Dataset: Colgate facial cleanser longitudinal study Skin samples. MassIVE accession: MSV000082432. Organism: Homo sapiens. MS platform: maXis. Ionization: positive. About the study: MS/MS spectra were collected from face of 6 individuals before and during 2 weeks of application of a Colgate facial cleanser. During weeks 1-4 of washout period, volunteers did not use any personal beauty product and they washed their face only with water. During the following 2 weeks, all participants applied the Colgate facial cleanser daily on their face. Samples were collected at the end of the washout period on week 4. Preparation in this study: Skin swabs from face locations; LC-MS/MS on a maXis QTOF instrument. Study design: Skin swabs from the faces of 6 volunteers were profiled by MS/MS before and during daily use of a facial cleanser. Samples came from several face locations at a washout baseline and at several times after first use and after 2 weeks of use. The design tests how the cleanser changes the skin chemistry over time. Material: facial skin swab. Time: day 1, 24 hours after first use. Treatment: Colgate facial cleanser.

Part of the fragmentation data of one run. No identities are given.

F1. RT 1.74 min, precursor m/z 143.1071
mz,intensity
143.1081,999
125.0948,313
97.1018,180

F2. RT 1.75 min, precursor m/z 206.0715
mz,intensity
99.0074,999
175.0238,360
189.1353,157
125.0964,107
149.0954,101
95.0489,94
117.0191,92
81.0349,86
179.0283,85
127.9763,74

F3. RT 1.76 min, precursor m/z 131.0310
mz,intensity
131.0315,999
122.0219,378
112.0784,228
113.9621,154
93.0366,81

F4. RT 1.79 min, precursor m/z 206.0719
mz,intensity
99.0063,999
175.0229,453
149.0961,104
95.0838,86
117.0151,86
178.1009,80
188.0922,79
141.0875,76
157.0451,71
181.9896,61

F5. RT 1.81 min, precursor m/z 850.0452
mz,intensity
807.9975,999
850.0497,429
675.9746,177
236.9625,146
809.0190,105
523.9586,65
577.1249,56
175.9883,54
535.1368,51
501.0060,49

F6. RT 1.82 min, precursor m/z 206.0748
mz,intensity
99.0045,999
175.0195,317
81.0308,78
189.0449,74
170.0888,58
206.0764,54
97.0290,52
127.0807,51
149.0221,51
188.0717,51

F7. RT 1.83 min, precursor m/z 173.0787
mz,intensity
173.0766,999
124.0034,157
155.0693,152
168.0264,133
165.0094,126
89.0422,26

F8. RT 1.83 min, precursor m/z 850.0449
mz,intensity
807.9955,999
808.9997,418
675.9849,252
676.9764,202
246.9116,110
369.9276,102
482.9680,95
359.0175,91
311.0523,89
175.9915,85

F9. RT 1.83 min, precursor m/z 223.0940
mz,intensity
223.0968,999
208.0402,533
207.1219,337
125.1320,300
196.1298,291
174.0756,275
135.1215,233
205.0316,200
217.0503,200
177.0845,50

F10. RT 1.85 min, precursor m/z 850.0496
mz,intensity
808.0023,999
850.0563,389
675.9844,265
808.9858,233
348.9802,159
237.9472,132
543.9601,124
655.9922,103
247.9035,98
299.9201,94

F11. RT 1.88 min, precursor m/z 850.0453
mz,intensity
808.0025,999
809.0350,217
850.0330,208
808.9916,188
675.9708,150
320.9225,136
655.9832,132
339.9371,116
583.9682,111
809.9926,106

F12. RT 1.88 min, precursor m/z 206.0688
mz,intensity
99.0059,999
175.0236,330
127.0783,133
145.1121,87
100.0079,81
117.0185,69
189.1080,63
115.1119,61
147.0192,43

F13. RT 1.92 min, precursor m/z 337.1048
mz,intensity
337.1097,999
265.1352,185
95.0890,157
183.0654,122
319.2886,114
153.0904,109
151.0590,105
165.0583,105
297.2184,101
335.2907,80

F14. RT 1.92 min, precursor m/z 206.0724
mz,intensity
99.0070,999
175.0210,464
187.0946,194
187.1166,181
206.0750,168
115.0585,158
153.0967,150
189.0811,150
190.1129,150
148.0495,133

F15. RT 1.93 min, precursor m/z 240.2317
mz,intensity
240.2354,999
131.0341,478
125.1326,299
181.1167,280
112.9931,228
122.1006,172
148.0992,172
153.0868,172
122.0546,163
203.1047,163

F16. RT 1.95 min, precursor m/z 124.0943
mz,intensity
107.0692,999

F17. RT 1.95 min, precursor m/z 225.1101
mz,intensity
225.1073,999
96.0480,230
163.0952,214
183.1032,178
209.1560,172
125.0952,159
181.9999,112
183.0675,63

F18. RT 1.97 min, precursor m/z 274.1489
mz,intensity
91.0373,999
191.0196,250
162.0396,198
105.0563,181
200.0610,141
183.0980,139
253.0572,137
210.9895,133
239.1183,133
184.1293,124

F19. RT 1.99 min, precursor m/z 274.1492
mz,intensity
91.0377,999
92.0731,173
155.1161,167
240.1418,157
162.0444,146
259.2237,144
205.1548,130
170.0100,126
116.0317,112
176.0699,110

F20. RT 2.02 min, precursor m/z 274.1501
mz,intensity
91.0397,999
87.0467,364
166.1035,364
147.0788,304
236.2067,297
107.0742,263
253.1463,263
203.1818,248
255.0329,244
75.0452,229

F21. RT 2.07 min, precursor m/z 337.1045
mz,intensity
185.0843,999
259.1644,967
153.0564,744
263.0440,616
93.0687,574
319.1375,574
107.0695,563
168.1208,552
298.3134,542
335.2514,521

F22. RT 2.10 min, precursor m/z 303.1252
mz,intensity
137.0616,999
87.0462,142
144.0005,141
168.0595,137
241.1269,124
107.0507,123
201.9917,100
105.8573,93
177.0509,90
196.0845,90

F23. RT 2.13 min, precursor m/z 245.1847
mz,intensity
229.1373,999
211.1321,923
86.0992,628
111.1137,337
100.0772,333
95.0460,320
227.0938,283
229.1041,283
204.0912,274
209.1122,253

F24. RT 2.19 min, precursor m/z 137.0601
mz,intensity
137.0593,999
98.9793,91

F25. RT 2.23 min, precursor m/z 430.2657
mz,intensity
246.1415,999
415.2532,684
430.2679,537
298.2170,422
193.0870,381
219.1209,266
137.0565,259
253.1413,237
296.1447,215
333.1087,215

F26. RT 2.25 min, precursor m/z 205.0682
mz,intensity
99.0055,999
205.0695,533
175.0185,483
187.0962,288
81.0312,136
169.0879,128
171.0965,59
187.1350,59
147.0627,50
133.0654,47

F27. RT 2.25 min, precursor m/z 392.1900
mz,intensity
213.1113,999
195.0998,427
167.0692,291
214.1089,188
163.0732,143
241.0476,116
107.0506,101
392.1873,72
316.1693,71
299.2638,70

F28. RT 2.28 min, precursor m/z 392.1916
mz,intensity
213.1121,999
149.0244,519
167.0746,216
214.1137,149
163.0765,130
259.0660,128
374.1663,126
192.1193,110
279.1677,110
183.1364,103

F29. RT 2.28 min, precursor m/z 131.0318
mz,intensity
131.0313,999
113.0929,38

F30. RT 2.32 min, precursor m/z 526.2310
mz,intensity
347.1516,999
211.0733,869
311.1288,415
195.1031,283
293.1155,282
329.1455,195
257.0951,188
249.1528,152
395.1304,149
203.0939,145
